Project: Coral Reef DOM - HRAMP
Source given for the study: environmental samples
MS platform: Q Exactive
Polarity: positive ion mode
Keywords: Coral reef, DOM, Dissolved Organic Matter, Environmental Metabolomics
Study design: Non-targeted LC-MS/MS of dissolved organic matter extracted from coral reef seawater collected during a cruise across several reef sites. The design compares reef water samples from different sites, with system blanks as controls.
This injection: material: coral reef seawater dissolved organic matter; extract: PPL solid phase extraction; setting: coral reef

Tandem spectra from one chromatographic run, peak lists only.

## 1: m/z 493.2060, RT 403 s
# Ion m/z	height %
95.0491	12.1
105.0698	8.3
107.0855	8.3
109.0649	8.4
119.0855	11.0
121.1012	8.7
123.0803	8.6
135.0804	7.5
145.1012	8.2
147.0807	7.7
173.0958	10.7
175.0754	8.8
215.1064	7.9
281.1534	8.1
355.1526	8.9
397.1641	10.6
415.1762	8.0
443.1723	9.2
447.3474	9.4
461.1826	10.6
475.1998	12.5
493.2099	100.0

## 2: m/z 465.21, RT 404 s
# Ion m/z	height %
93.0700	59.4
107.0856	58.5
109.0647	56.1
119.0855	59.2
121.0647	57.3
145.1009	52.6
147.0805	54.6
159.0805	57.2
173.0961	56.5
201.0907	57.5
223.1118	65.5
239.1066	55.2
267.1368	52.6
323.1642	61.7
341.1746	57.1
355.1544	70.0
369.1313	61.5
369.1689	74.8
415.1794	56.1
433.1455	64.3
433.1904	58.7
447.2095	100.0

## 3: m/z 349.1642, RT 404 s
# Ion m/z	height %
119.0857	11.5
145.1012	13.5
157.1012	15.0
171.1161	12.4
173.0960	13.0
183.1172	13.2
197.1322	12.8
201.1270	11.6
211.1121	12.1
215.1069	11.8
229.1218	16.7
243.1377	18.2
257.1182	12.7
257.1533	19.1
271.1325	19.9
285.1483	20.1
289.1433	13.0
303.1582	23.0
317.1394	12.4
331.1535	33.1
331.1902	15.4
349.1630	100.0

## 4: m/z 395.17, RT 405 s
# Ion m/z	height %
135.0803	16.8
173.0962	15.1
194.1155	20.5
210.1208	14.5
215.1072	15.2
225.1278	17.6
229.1226	19.8
243.1375	17.1
257.1171	23.0
257.1524	15.3
271.1324	21.9
285.1117	15.5
285.1481	17.9
289.1425	15.3
299.1272	23.2
299.1635	19.4
317.1378	25.4
331.1537	17.8
345.1325	16.7
363.1437	23.2
377.1566	21.8
395.1677	100.0

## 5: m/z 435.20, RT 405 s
# Ion m/z	height %
93.0700	46.0
95.0492	51.8
105.0700	47.2
107.0857	50.6
119.0857	48.1
145.1011	53.4
171.1168	52.2
269.1173	49.3
297.1480	60.9
311.1273	53.3
311.1640	61.4
315.1594	51.9
325.1435	58.8
339.1598	73.1
343.1547	53.8
357.1705	91.4
371.1845	48.1
399.1755	57.8
403.1314	76.9
403.1788	56.0
417.1499	51.9
417.1949	100.0

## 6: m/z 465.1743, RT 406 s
# Ion m/z	height %
107.0856	68.3
109.0646	58.3
119.0857	65.8
121.1013	53.7
135.0804	67.2
185.0964	60.8
189.0910	67.5
199.1112	63.9
243.1016	58.0
253.1212	54.6
309.1482	60.5
313.1423	55.8
327.1586	82.9
341.1382	55.5
341.1754	55.1
355.1538	58.3
369.1705	71.3
387.1400	70.7
415.1765	63.5
433.1378	100.0
447.1636	99.3
447.3470	67.7

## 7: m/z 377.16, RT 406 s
# Ion m/z	height %
159.1170	15.4
211.1117	11.1
225.1273	11.5
229.1232	10.2
239.1432	10.0
243.1380	10.1
253.1241	9.5
257.1169	10.1
257.1541	11.1
267.1375	9.3
271.1328	13.0
285.1479	11.4
299.1271	10.1
299.1625	10.9
313.1769	9.2
317.1380	11.2
331.1534	12.8
341.1750	9.2
345.1339	9.9
359.1479	16.6
359.1862	19.4
377.1576	100.0

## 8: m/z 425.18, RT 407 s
# Ion m/z	height %
119.0854	16.6
215.1071	19.4
227.1076	20.2
241.1236	24.8
255.1031	16.1
255.1391	18.7
259.1322	18.4
269.1169	21.8
273.1118	19.5
283.1323	16.9
287.1274	26.9
297.1116	18.7
301.1429	24.2
315.1220	20.1
329.1378	28.2
333.1342	18.1
347.1489	22.5
365.1612	20.3
375.1414	20.0
393.1534	24.2
407.1653	23.3
425.1774	100.0

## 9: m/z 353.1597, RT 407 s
# Ion m/z	height %
145.1015	16.8
157.1014	17.1
159.1171	16.6
173.0965	20.7
187.1117	22.7
201.0907	16.5
215.1075	26.6
229.1227	22.3
233.1175	19.9
243.1382	16.7
247.1332	23.8
257.1174	20.8
261.1127	16.1
275.1274	31.8
289.1428	15.5
293.1378	15.6
303.1222	21.0
317.1745	16.0
321.1330	19.8
335.1485	23.4
335.1854	18.3
353.1576	100.0

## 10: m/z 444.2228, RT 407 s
# Ion m/z	height %
155.0345	62.4
159.1170	75.2
177.1274	78.5
257.1170	53.6
271.1327	58.3
289.1432	50.8
299.1276	58.3
303.1224	51.4
313.1428	52.3
317.1379	59.0
331.1539	91.1
345.1330	50.8
349.1292	50.7
349.1656	76.3
359.1492	65.8
367.1789	57.3
377.1186	55.8
377.1620	100.0
391.1749	68.9
395.1753	65.2
409.1463	50.6
409.1915	85.1

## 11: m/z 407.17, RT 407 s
# Ion m/z	height %
157.1013	7.7
183.1165	7.4
227.1068	9.7
237.1273	7.9
241.1223	10.5
255.1377	8.3
269.1170	10.0
269.1496	7.5
283.1321	9.4
297.1480	9.8
301.1430	9.1
311.1264	7.3
311.1636	8.2
329.1383	11.2
329.1747	8.4
343.1539	8.2
357.1699	8.2
371.1858	9.4
375.1395	9.4
389.1529	15.7
389.2042	11.5
407.1674	100.0

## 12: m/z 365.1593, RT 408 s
# Ion m/z	height %
145.1014	13.3
157.1013	12.5
159.1172	12.2
171.1173	14.3
173.0967	11.5
199.1119	15.7
227.1074	14.1
241.1228	16.4
245.1172	13.8
259.1333	13.5
273.1482	14.0
287.1275	20.1
287.1637	12.6
301.1426	14.9
301.1796	14.2
305.1378	12.6
315.1588	11.6
329.1744	15.6
333.1327	18.6
347.1484	22.1
347.1856	21.5
365.1573	100.0

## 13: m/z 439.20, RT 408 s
# Ion m/z	height %
107.0856	77.8
119.0859	67.8
135.0802	64.9
213.0924	63.0
213.1271	66.4
215.1076	62.7
241.1231	69.1
255.1008	64.1
255.1388	77.7
257.1171	60.8
273.1117	60.1
283.1330	76.3
301.1071	62.7
301.1426	62.4
311.1274	71.6
329.1380	85.9
343.1535	98.9
347.1503	60.9
361.1664	93.8
389.1593	66.5
407.1244	71.7
421.1868	100.0

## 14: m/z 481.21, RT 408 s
# Ion m/z	height %
95.0491	12.3
107.0856	16.5
119.0858	16.0
123.0804	14.1
151.0755	13.7
161.0965	12.0
163.0757	12.7
185.0964	13.9
203.1064	13.4
211.1119	11.9
241.1224	14.1
279.1369	11.9
283.1328	13.4
329.1363	11.9
353.1377	13.3
367.1547	12.5
385.1648	15.2
403.1797	18.8
447.3472	15.6
449.1832	15.4
463.2005	16.6
481.2111	100.0

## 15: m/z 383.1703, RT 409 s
# Ion m/z	height %
133.1012	26.8
145.1015	29.7
157.1014	27.8
161.0965	25.3
171.1166	28.9
199.1116	26.7
213.0917	25.7
217.1226	31.4
227.1076	28.6
231.1020	27.1
231.1382	30.9
245.1173	52.1
259.1330	44.0
273.1131	34.7
287.1278	47.5
291.1227	34.5
305.1379	50.0
319.1537	32.7
333.1339	28.9
351.1419	36.8
365.1566	36.4
383.1674	100.0

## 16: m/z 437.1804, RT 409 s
# Ion m/z	height %
109.0648	8.1
135.0804	7.7
147.0804	7.8
201.0915	7.5
225.1281	7.4
253.1237	8.3
255.1380	6.9
257.1180	7.6
271.1323	6.9
281.1168	8.2
285.1488	7.0
299.1279	9.6
313.1435	11.2
327.1593	10.3
341.1382	7.9
341.1758	10.4
359.1491	10.3
373.1655	7.5
401.2010	8.3
405.1483	11.4
419.1639	11.9
437.1790	100.0

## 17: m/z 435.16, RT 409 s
# Ion m/z	height %
95.0857	48.0
105.0700	47.0
109.0648	63.3
157.1014	50.6
225.1277	55.5
227.1076	49.4
269.1163	49.7
283.1326	55.4
293.1532	48.2
297.1481	63.4
311.1264	47.3
311.1638	74.6
325.1432	57.6
339.1597	68.2
357.1318	47.5
357.1695	51.1
371.1907	65.3
385.1637	62.4
399.1810	50.5
403.1794	71.4
417.1504	53.8
417.1966	100.0

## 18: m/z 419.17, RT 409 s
# Ion m/z	height %
93.0701	6.3
95.0492	6.0
119.0856	5.6
183.1173	4.7
189.0909	4.7
199.1117	5.2
209.1329	4.8
211.1116	4.7
239.1062	4.9
253.1227	4.9
281.1164	4.7
313.1427	5.6
323.1640	6.1
327.1603	5.9
341.1382	4.9
341.1757	6.5
375.1782	4.7
383.1840	6.4
387.1385	7.4
401.1502	9.6
401.2022	9.4
419.1676	100.0

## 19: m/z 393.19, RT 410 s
# Ion m/z	height %
79.0545	79.5
91.0543	79.7
93.0701	69.9
105.0701	48.3
107.0857	40.1
119.0855	55.6
131.0856	100.0
145.1011	41.1
227.1075	38.8
241.1229	43.5
255.1379	50.0
269.1190	43.9
269.1522	41.7
283.1326	41.8
297.1482	54.0
315.1217	43.0
315.1584	47.5
329.1750	37.3
343.1544	36.7
357.1697	40.6
361.1270	44.8
375.1808	61.9

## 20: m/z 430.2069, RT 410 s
# Ion m/z	height %
159.1165	47.5
168.1021	71.9
215.1079	39.2
229.1220	45.1
243.1024	43.1
257.1181	49.7
275.1291	41.7
285.1121	43.7
289.1438	48.9
303.1227	62.8
317.1391	60.4
321.1343	55.3
331.1548	47.8
335.1498	74.5
345.1345	51.5
349.1657	45.6
353.1611	37.0
363.1453	100.0
367.1766	47.5
377.1555	48.2
381.1534	67.9
395.1694	74.2

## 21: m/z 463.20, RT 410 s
# Ion m/z	height %
83.0494	7.9
93.0699	11.0
95.0492	10.8
109.0648	7.8
119.0856	8.4
135.0807	8.0
145.1012	7.5
159.1168	8.4
173.0964	7.9
187.1123	8.0
279.1374	9.3
293.1537	8.8
297.1483	9.2
325.1436	8.7
367.1541	9.1
385.1647	8.3
417.1923	7.4
419.1660	8.1
431.1719	11.0
445.1751	11.5
447.3461	10.1
463.1993	100.0

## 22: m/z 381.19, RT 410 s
# Ion m/z	height %
157.1013	29.1
159.0805	29.0
159.1171	29.3
171.1168	30.9
187.1122	32.3
211.1125	29.4
215.1076	34.3
229.1223	34.5
243.1011	41.9
243.1378	29.1
257.1163	37.5
257.1542	29.5
275.1271	35.7
285.1476	38.0
303.1214	35.2
303.1585	37.2
331.1536	41.6
346.1599	30.6
349.1268	40.3
363.1417	30.2
363.1805	35.2
381.1902	100.0

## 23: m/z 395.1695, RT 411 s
# Ion m/z	height %
119.0857	17.8
171.1171	15.5
211.1122	17.0
215.1066	18.7
229.1226	24.9
243.1385	16.9
257.1174	22.4
257.1530	15.6
271.1324	24.1
285.1122	16.3
285.1478	22.9
289.1432	20.6
299.1275	30.7
303.1580	15.7
317.1385	29.9
331.1539	17.7
345.1357	17.3
345.1696	16.6
363.1441	21.8
377.1541	25.4
377.2009	22.8
395.1675	100.0

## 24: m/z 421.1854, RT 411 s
# Ion m/z	height %
105.0700	7.9
145.1012	8.8
187.1119	8.3
195.1168	8.2
227.1072	8.1
241.1227	8.5
255.1390	11.3
269.1165	8.3
269.1538	8.9
279.1371	7.9
283.1328	9.7
297.1476	11.8
311.1265	7.9
311.1630	9.3
315.1584	9.0
325.1429	10.7
343.1538	12.5
357.1719	9.4
385.1607	11.1
389.1588	16.5
403.1718	18.5
421.1840	100.0

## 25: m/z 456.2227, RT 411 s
# Ion m/z	height %
217.1222	35.7
227.1069	46.1
283.1323	49.5
297.1490	35.7
301.1428	57.2
311.1276	36.5
315.1583	44.7
325.1440	41.6
329.1390	49.6
333.1333	36.7
343.1543	81.3
361.1272	49.2
361.1648	65.6
371.1472	45.8
375.1818	47.9
379.1790	50.2
389.1609	73.7
403.1718	41.5
407.1312	35.2
407.1757	57.8
421.1880	100.0
439.2046	48.0

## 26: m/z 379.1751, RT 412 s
# Ion m/z	height %
107.0858	10.4
171.1166	12.3
185.1328	11.9
199.1120	11.1
213.1276	10.5
227.1072	11.5
241.1222	16.1
255.1372	14.8
259.1327	11.9
269.1174	11.6
273.1466	10.7
283.1326	16.2
287.1275	12.7
301.1428	17.6
315.1584	13.0
319.1538	12.2
329.1385	11.2
333.1695	12.1
343.1542	12.7
347.1498	13.3
361.1650	21.4
379.1739	100.0

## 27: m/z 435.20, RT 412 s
# Ion m/z	height %
107.0856	51.3
109.0650	47.1
119.0857	47.8
123.0805	44.9
159.0807	46.3
227.1072	47.0
241.1223	49.4
279.1375	44.0
283.1325	57.6
297.1474	70.3
311.1638	59.3
315.1586	43.6
339.1593	60.5
343.1561	43.4
353.1750	45.7
357.1698	87.0
371.1862	49.5
391.1718	53.4
399.1831	53.9
403.1352	49.0
403.1793	69.4
417.1933	100.0

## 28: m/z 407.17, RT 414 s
# Ion m/z	height %
135.0806	8.5
171.1173	8.3
173.0960	8.2
183.1160	8.2
199.1118	8.7
201.0906	7.8
227.1074	9.4
241.1233	8.7
269.1180	9.5
269.1519	8.9
283.1326	10.8
283.1683	9.2
287.1276	8.3
297.1477	8.1
301.1429	11.8
311.1272	9.6
329.1382	13.8
343.1544	8.3
361.1625	8.7
375.1388	13.5
389.1539	11.2
407.1679	100.0

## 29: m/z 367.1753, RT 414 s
# Ion m/z	height %
157.1012	20.9
159.1169	20.6
171.1170	19.1
173.0968	20.3
187.1122	25.3
201.0911	19.0
201.1277	21.2
215.1069	24.9
229.1227	32.1
243.1378	35.8
247.1332	21.9
257.1173	25.5
271.1324	31.0
275.1286	21.8
289.1432	36.0
303.1585	24.7
317.1381	31.8
321.1695	20.8
331.1533	20.8
335.1486	25.9
349.1645	32.9
367.1740	100.0

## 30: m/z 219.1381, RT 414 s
# Ion m/z	height %
121.0649	4.5
131.0855	5.0
135.0441	3.7
135.0803	3.2
145.1013	3.5
149.0597	3.2
149.0962	4.9
159.0807	5.1
159.1170	3.4
163.0755	17.4
164.0834	25.1
177.0911	100.0
191.1068	8.9
219.1382	61.2

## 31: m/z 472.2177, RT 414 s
# Ion m/z	height %
177.0910	35.6
285.1122	39.0
299.1270	50.6
303.1230	40.7
313.1428	43.3
317.1385	56.4
327.1221	36.9
331.1537	36.7
345.1330	67.2
359.1494	76.6
363.1433	46.3
373.1291	35.0
377.1592	71.5
387.1392	39.0
387.1828	35.5
405.1519	100.0
419.1617	50.7
423.1652	80.6
431.1665	39.4
437.1770	85.9
447.3450	41.0
455.1879	35.9

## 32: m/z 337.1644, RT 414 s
# Ion m/z	height %
145.1013	18.6
157.1015	21.3
159.1168	16.5
171.1171	23.8
185.0963	16.5
199.1119	21.6
203.1063	19.6
213.1281	17.0
217.1222	25.2
227.1072	21.3
231.1380	22.6
241.1230	18.7
245.1169	18.7
245.1542	20.6
259.1326	31.2
273.1483	22.5
287.1276	20.5
291.1587	18.6
301.1429	20.2
305.1371	19.5
319.1534	34.6
337.1627	100.0

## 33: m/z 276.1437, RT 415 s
# Ion m/z	height %
87.0442	22.8
155.0704	100.0
167.0706	3.7
173.0811	19.7
183.1019	5.5
227.0913	3.2
227.1276	3.7
241.1074	9.8
244.0977	3.2
259.1176	49.3
276.1436	11.7

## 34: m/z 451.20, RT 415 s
# Ion m/z	height %
95.0855	8.9
109.0652	11.7
119.0860	11.2
121.1012	8.7
135.0807	9.4
173.0959	9.2
253.1221	10.9
267.1373	9.6
281.1175	9.4
295.1316	11.8
309.1480	8.3
313.1434	12.3
323.1274	9.3
327.1588	9.8
341.1380	9.7
355.1537	11.7
373.1653	10.4
387.1797	9.2
401.1570	10.5
419.1731	11.0
433.1854	19.6
451.2032	100.0

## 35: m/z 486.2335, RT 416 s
# Ion m/z	height %
109.0648	55.6
161.0965	48.8
181.0859	52.9
215.1066	67.3
285.1472	48.8
303.1226	50.5
313.1422	81.6
317.1389	48.8
327.1597	47.8
331.1535	48.0
341.1386	72.7
359.1492	74.1
373.1646	100.0
377.1596	65.7
387.1804	51.4
391.1790	80.2
401.1606	86.2
419.1741	75.7
433.1825	69.1
437.1795	57.9
447.3463	58.7
451.2027	93.8

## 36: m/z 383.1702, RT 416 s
# Ion m/z	height %
119.0857	28.0
157.1013	28.3
185.0964	30.1
199.1121	31.4
203.1066	34.6
213.0923	29.9
217.1225	30.9
227.1071	38.9
231.1372	27.9
241.1228	30.3
245.1171	42.3
259.1328	42.2
273.1121	39.9
287.1273	52.1
287.1636	28.2
291.1221	27.7
305.1382	55.9
319.1539	33.3
333.1330	38.8
351.1433	39.3
365.1588	30.9
383.1667	100.0

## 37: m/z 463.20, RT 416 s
# Ion m/z	height %
81.0701	6.8
93.0699	7.8
95.0492	9.5
107.0855	12.0
109.0650	8.5
119.0856	9.9
131.0856	7.0
133.1011	8.6
135.0803	9.2
209.1321	6.4
223.1119	6.5
253.1232	6.8
307.1329	8.7
325.1438	7.7
339.1587	6.4
367.1531	7.9
399.1798	7.2
417.1918	6.4
431.1673	13.9
445.1860	8.7
447.3467	7.9
463.2037	100.0

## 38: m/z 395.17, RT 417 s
# Ion m/z	height %
157.1013	14.6
159.1169	13.7
173.0961	15.2
211.1125	14.3
215.1070	14.4
229.1224	19.9
243.1379	15.1
257.1172	23.1
271.1323	20.1
271.1655	14.7
285.1114	16.5
285.1482	16.9
299.1273	21.6
299.1633	18.1
303.1220	16.2
303.1583	17.9
317.1382	26.8
331.1535	16.5
345.1327	17.9
363.1417	23.1
377.1562	26.9
395.1675	100.0

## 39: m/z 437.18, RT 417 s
# Ion m/z	height %
93.0699	8.0
95.0491	8.2
107.0855	9.9
109.0651	8.8
119.0855	8.2
135.0802	7.6
199.1120	9.0
229.1226	8.2
253.1222	12.0
271.1328	8.8
281.1525	8.0
299.1269	10.7
299.1628	8.6
313.1423	11.0
327.1222	8.7
341.1418	10.3
341.1729	11.1
359.1483	11.4
405.1499	14.4
419.1578	8.2
419.2140	8.2
437.1777	100.0

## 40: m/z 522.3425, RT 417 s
# Ion m/z	height %
81.0701	1.6
93.0700	3.0
110.0965	50.5
150.1279	1.5
416.3165	7.4
434.3268	14.5
486.3211	4.3
504.3322	17.5
522.3429	100.0

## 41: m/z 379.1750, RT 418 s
# Ion m/z	height %
133.1010	9.5
157.1014	12.1
171.1174	10.0
199.1123	10.7
213.1275	13.2
241.1230	13.6
255.1379	13.9
259.1324	11.0
269.1176	9.9
269.1536	10.1
273.1484	12.2
283.1322	13.1
287.1277	12.7
297.1478	9.6
301.1432	22.0
315.1588	13.9
319.1548	10.6
329.1379	10.8
333.1697	11.3
347.1491	13.9
361.1643	22.9
379.1738	100.0

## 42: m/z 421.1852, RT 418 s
# Ion m/z	height %
119.0856	7.3
145.1014	9.8
157.1008	8.2
171.1166	8.4
183.1169	8.0
227.1070	8.3
237.1277	7.3
241.1218	10.6
251.1440	8.2
255.1372	9.9
265.1222	7.8
269.1523	8.2
279.1373	8.4
297.1479	11.5
301.1420	7.5
325.1428	11.1
343.1544	10.4
357.1698	9.9
371.1483	7.7
389.1582	12.5
403.1727	15.7
421.1839	100.0

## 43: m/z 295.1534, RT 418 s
# Ion m/z	height %
109.0647	23.6
111.0441	31.6
119.0856	31.6
121.1012	64.7
133.1012	23.9
145.1012	26.6
161.0966	28.2
171.1172	24.3
173.0965	30.5
175.1121	46.6
189.1276	39.9
191.1072	37.1
203.1066	30.6
213.1277	25.4
217.1226	44.4
231.1383	75.3
235.1325	32.2
249.1477	24.6
259.1329	46.1
263.1274	24.5
277.1434	67.6
295.1523	100.0

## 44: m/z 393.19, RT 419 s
# Ion m/z	height %
119.0855	17.8
157.1014	18.6
171.1172	16.0
199.1118	17.0
213.0915	16.9
227.1074	19.5
241.1232	20.0
255.1383	29.7
269.1187	17.7
269.1520	23.0
283.1325	24.4
297.1479	24.6
301.1429	24.4
315.1588	32.0
329.1750	24.0
333.1321	17.3
343.1545	21.8
357.1693	21.8
361.1241	19.5
361.1673	20.1
375.1814	36.9
393.1906	100.0

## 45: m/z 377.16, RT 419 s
# Ion m/z	height %
119.0856	9.5
135.0805	9.2
157.1016	10.6
171.1168	11.8
183.1167	13.4
211.1119	9.4
225.1280	12.7
239.1071	10.5
243.1384	11.7
253.1230	13.9
257.1172	9.9
267.1378	9.5
271.1345	11.4
271.1674	9.6
285.1486	14.5
299.1273	14.3
299.1637	13.8
313.1431	12.4
345.1333	13.9
359.1481	20.6
359.1855	23.5
377.1573	100.0

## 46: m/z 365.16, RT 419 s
# Ion m/z	height %
157.1014	14.2
171.1172	15.3
199.1124	15.2
213.1275	13.1
227.1069	15.1
241.1226	17.3
245.1169	12.9
255.1384	12.6
259.1328	14.2
269.1524	13.1
273.1484	15.2
287.1276	14.4
287.1638	17.2
301.1794	14.6
305.1374	16.6
315.1581	13.6
319.1532	12.3
329.1745	13.1
333.1320	14.8
347.1481	19.7
347.1852	17.8
365.1571	100.0

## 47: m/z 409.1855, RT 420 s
# Ion m/z	height %
119.0858	13.1
171.1165	13.2
211.1126	14.4
225.1285	14.1
229.1221	15.6
243.1380	14.4
253.1228	16.1
267.1379	13.4
271.1324	20.1
285.1484	22.8
299.1273	16.6
303.1584	13.3
313.1428	23.5
317.1378	20.0
331.1538	27.4
341.1386	12.9
345.1701	19.8
359.1494	19.7
373.1638	14.0
377.1601	24.2
391.1733	23.7
409.1835	100.0

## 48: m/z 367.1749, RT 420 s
# Ion m/z	height %
109.0648	16.9
145.1011	16.9
173.0965	17.7
187.1118	23.8
201.1281	17.5
211.1119	16.1
215.1071	22.4
229.1226	26.0
243.1374	22.7
247.1322	18.8
257.1170	24.5
261.1476	16.1
271.1331	23.5
275.1279	17.0
289.1430	31.5
303.1586	22.1
307.1531	17.9
317.1385	24.3
321.1693	15.8
335.1481	22.5
349.1642	30.6
367.1734	100.0

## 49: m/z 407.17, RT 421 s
# Ion m/z	height %
109.0647	7.3
145.1017	8.9
173.0970	7.4
213.1281	7.2
225.1271	7.0
227.1064	8.2
241.1221	9.5
269.1172	9.2
269.1521	7.9
283.1330	10.4
287.1277	7.3
301.1432	8.7
311.1266	7.5
311.1635	9.0
329.1373	9.6
329.1744	7.1
343.1542	8.5
347.1480	7.5
375.1398	12.5
389.1531	14.0
389.2010	10.9
407.1673	100.0

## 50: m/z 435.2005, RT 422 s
# Ion m/z	height %
107.0854	12.2
109.0652	15.0
119.0854	14.9
133.1013	13.4
145.1014	12.1
147.0806	12.1
159.0806	13.5
159.1173	14.8
161.0962	12.0
173.0959	15.5
279.1368	12.7
311.1635	15.4
329.1746	12.7
339.1595	17.5
357.1333	13.1
357.1703	12.6
371.1855	12.6
385.1633	15.8
403.1295	16.8
403.1809	17.9
417.1905	28.9
435.2056	100.0

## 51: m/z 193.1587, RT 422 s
# Ion m/z	height %
81.0701	5.5
91.0543	3.6
93.0700	15.4
95.0856	5.9
105.0700	7.1
107.0856	21.6
119.0856	19.3
123.1169	4.8
133.1013	37.1
135.1169	100.0
137.0962	5.3
147.1168	4.0
175.1483	42.9
193.1588	18.4

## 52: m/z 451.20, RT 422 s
# Ion m/z	height %
109.0648	7.3
119.0856	8.9
123.0804	7.7
157.1015	7.1
173.0961	8.1
199.1119	7.6
211.1123	9.1
225.1283	7.8
239.1079	9.0
267.1373	8.9
281.1165	6.9
281.1527	6.9
295.1324	8.3
299.1625	7.0
327.1584	9.4
355.1544	7.4
373.1646	11.3
401.1590	10.0
419.1712	11.4
433.1849	15.9
447.3462	8.3
451.2021	100.0

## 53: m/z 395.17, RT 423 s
# Ion m/z	height %
145.1011	15.1
187.1121	12.8
215.1076	14.8
225.1272	12.8
229.1230	21.2
243.1379	15.5
257.1172	20.8
271.1333	21.2
275.1272	14.9
285.1170	13.2
289.1428	16.7
299.1274	20.4
299.1632	20.1
303.1217	14.5
317.1383	24.9
317.1741	13.8
331.1540	18.6
335.1491	13.6
345.1347	14.1
363.1432	16.6
377.1573	26.1
395.1676	100.0

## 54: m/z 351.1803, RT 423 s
# Ion m/z	height %
157.1016	25.0
159.1169	25.3
171.1167	25.0
185.0963	27.0
213.0918	30.6
213.1277	30.7
217.1219	24.2
227.1076	25.7
231.1389	25.7
241.1229	27.3
245.1176	27.9
245.1539	25.5
255.1381	24.3
259.1334	24.1
273.1484	38.5
287.1285	25.1
287.1642	36.7
305.1739	28.7
315.1582	29.5
319.1541	24.8
333.1693	47.0
351.1795	100.0

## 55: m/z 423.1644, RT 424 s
# Ion m/z	height %
95.0129	6.2
119.0856	6.0
145.1013	61.4
149.0963	5.9
155.0340	26.9
173.0963	15.3
177.0912	6.3
205.1225	100.0
233.1152	5.9
253.1219	6.8
267.1377	7.2
271.1324	6.4
285.1479	6.8
299.1277	7.2
313.1431	7.7
327.1589	8.9
345.1688	6.2
373.1669	6.8
391.1301	9.6
391.1821	7.8
405.1529	6.6
405.1978	7.7

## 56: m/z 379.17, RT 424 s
# Ion m/z	height %
119.0857	12.6
157.1015	17.5
171.1174	13.2
173.0962	12.9
199.1116	13.3
227.1078	13.2
241.1224	18.0
255.1382	16.4
269.1529	12.7
273.1480	14.0
283.1323	14.1
287.1276	15.9
287.1640	13.1
301.1425	24.2
315.1585	18.8
319.1534	16.0
329.1380	15.1
333.1699	13.3
347.1497	17.5
361.1617	23.9
361.2052	14.0
379.1739	100.0

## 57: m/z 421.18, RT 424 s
# Ion m/z	height %
95.0491	7.4
135.0802	7.4
145.1013	7.4
171.1167	8.5
197.1329	7.2
229.1231	7.9
241.1221	7.4
255.1379	9.1
269.1185	7.4
269.1533	7.2
283.1317	8.5
297.1484	9.6
311.1266	7.0
315.1590	8.8
325.1436	10.4
343.1544	12.8
357.1701	10.1
361.1656	7.5
371.1497	8.5
389.1542	10.0
403.1727	14.5
421.1838	100.0

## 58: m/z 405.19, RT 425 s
# Ion m/z	height %
95.0857	9.8
107.0856	9.9
119.0857	8.3
133.1013	9.4
145.1012	11.9
173.0961	9.4
187.1118	8.4
205.1227	13.2
211.1116	8.5
225.1279	10.4
239.1071	8.3
267.1372	11.8
281.1533	8.3
299.1636	8.8
309.1472	9.2
313.1425	10.9
327.1585	13.4
359.1849	11.3
369.1695	9.5
373.1655	13.2
387.1801	17.0
405.1899	100.0

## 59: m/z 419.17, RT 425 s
# Ion m/z	height %
83.0493	5.4
95.0856	5.7
105.0699	5.3
119.0856	5.4
157.1015	6.0
159.0808	5.7
173.0963	5.5
253.1224	5.9
267.1367	5.9
281.1172	5.4
281.1530	6.2
295.1688	5.2
313.1459	5.4
341.1390	5.3
355.1899	5.6
369.1698	5.3
383.1855	5.9
387.1432	5.9
387.1835	6.5
401.1579	7.2
401.2010	10.9
419.1675	100.0

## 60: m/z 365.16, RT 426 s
# Ion m/z	height %
119.0857	12.7
145.1012	12.4
157.1015	16.2
171.1169	15.1
199.1122	14.4
213.1281	15.4
217.1224	13.8
227.1075	17.7
241.1227	13.6
255.1377	12.2
259.1325	15.1
269.1528	14.5
273.1122	12.7
287.1273	16.4
287.1636	16.9
301.1792	12.8
305.1378	13.3
329.1745	12.5
333.1331	18.1
347.1481	19.0
347.1853	22.1
365.1570	100.0
